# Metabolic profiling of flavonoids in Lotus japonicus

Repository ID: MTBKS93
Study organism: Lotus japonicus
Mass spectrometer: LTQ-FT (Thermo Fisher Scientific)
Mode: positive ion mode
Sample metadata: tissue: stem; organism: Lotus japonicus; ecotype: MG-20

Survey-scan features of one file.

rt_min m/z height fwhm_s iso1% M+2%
27.54 708.2453 3.3e4 8 22 -
27.56 363.1396 3.4e5 11 15 -
27.56 346.1131 2.5e5 11 17 2
27.56 722.1755 3.7e4 9 70 -
27.57 368.0950 1.7e5 11 - -
27.57 537.6395 4.5e4 10 - -
27.59 449.0532 4.0e4 18 19 58
27.59 715.1769 3.2e4 11 - -
27.62 363.1351 3.8e4 6 - -
27.69 642.2212 3.5e4 16 32 -
27.81 919.2707 3.7e4 8 39 15
27.84 773.2131 1.3e5 8 36 8
27.86 481.1315 1.3e5 10 22 1
27.86 971.2101 5.3e4 8 44 16
27.86 983.2007 3.8e4 8 50 16
27.87 476.1760 4.6e5 10 20 1
27.87 934.3178 1.2e5 8 44 13
27.87 979.2047 1.1e5 8 40 51
27.87 562.0896 7.4e4 12 22 60
27.87 939.2734 5.0e4 8 42 10
27.87 238.0882 3.4e4 5 15 -
28.11 389.2168 5.1e4 9 21 -
28.22 1123.6758 2.0e5 352 68 25
28.65 506.1866 5.3e4 8 22 -
28.67 814.9869 5.1e4 8 27 91
28.67 511.1420 3.3e4 7 23 -
28.70 759.1436 6.4e4 18 40 -
28.73 380.0754 5.5e4 7 - -
28.75 1102.6973 3.8e4 336 - -
28.78 610.2836 5.8e4 899 19 -
28.79 535.0530 1.1e5 17 22 9
28.81 543.0472 1.7e5 17 24 59
28.81 547.0429 6.9e4 17 19 -
28.81 380.0756 6.6e4 10 38 -
28.81 1101.6939 5.6e4 317 - -
28.81 505.0918 4.0e4 20 27 -
28.83 775.1157 4.2e4 16 41 -
28.84 500.1072 6.0e4 15 - -
28.84 783.1100 5.9e4 16 31 56
28.84 503.1157 4.3e4 15 27 -
28.84 241.0705 3.3e4 15 13 -
28.86 609.2803 1.7e5 1902 - -
28.88 376.0380 3.6e4 28 - -
28.91 378.0350 3.2e4 76 - -
28.94 456.2074 5.8e4 10 22 -
29.01 689.1778 5.1e4 7 34 60
29.02 409.1832 9.1e4 10 21 -
29.05 404.2279 1.1e5 9 22 -
29.07 374.1446 4.1e4 9 23 -
29.10 378.6096 3.6e5 7 27 -
29.10 252.4057 9.7e4 7 24 -
29.10 252.4087 8.8e4 7 26 -
29.12 757.2176 3.5e6 8 32 8
29.12 779.2002 3.2e5 11 34 9
29.12 595.1658 1.5e5 9 27 5
29.14 433.1130 1.4e5 9 22 -
29.14 378.6053 1.1e5 9 36 -
29.14 252.4070 6.7e4 7 29 -
29.15 819.1318 5.5e4 9 36 54
29.15 776.1918 5.3e4 9 90 -
29.15 865.1372 3.4e4 10 36 61
29.29 544.2974 3.6e4 9 27 -
29.39 908.2419 3.5e4 9 48 15
29.39 886.2601 3.3e4 8 41 15
29.49 365.1551 6.0e4 5 15 -
29.53 370.1107 3.8e4 10 16 -
29.53 757.1632 3.4e4 8 28 53
29.54 365.1553 6.9e4 7 - -
29.61 387.2012 3.2e4 9 20 -
29.69 886.2601 1.8e5 8 39 13
29.71 908.2419 1.3e5 9 44 12
29.83 635.2330 3.4e4 8 27 6
29.85 832.3225 5.5e4 8 41 12
29.91 870.2652 4.4e4 8 46 14
29.98 465.1729 4.2e4 9 23 -
29.98 460.2175 4.1e4 10 20 -
30.07 557.1974 5.1e4 10 29 -
30.07 829.2390 4.7e4 8 37 9
30.32 578.2076 3.3e4 9 28 -
30.37 557.1973 6.7e4 11 28 4
30.51 520.2021 6.5e4 9 21 -
30.52 485.1651 3.9e4 9 24 -
30.52 525.1575 3.5e4 10 26 -
30.57 843.2180 6.9e4 9 46 10
30.57 788.2599 4.0e4 8 42 8
30.71 862.2391 6.1e4 9 43 13
30.88 610.1742 3.8e4 8 33 -
30.88 588.1922 3.6e4 9 27 -
30.89 771.1894 6.1e4 10 32 -
30.89 743.2279 4.6e4 10 33 8
30.89 814.9873 4.2e4 15 33 91
30.89 811.4173 3.8e4 481 - -
30.89 461.0631 3.8e4 15 - -
30.91 767.1944 1.8e5 10 32 55
30.93 370.1707 1.6e5 12 - -
30.93 375.1261 1.2e5 11 16 3
30.93 727.2628 7.1e4 9 29 8
30.93 759.2003 6.8e4 10 34 9
30.99 376.0380 3.4e4 87 16 -
31.06 727.2074 4.3e5 9 33 8
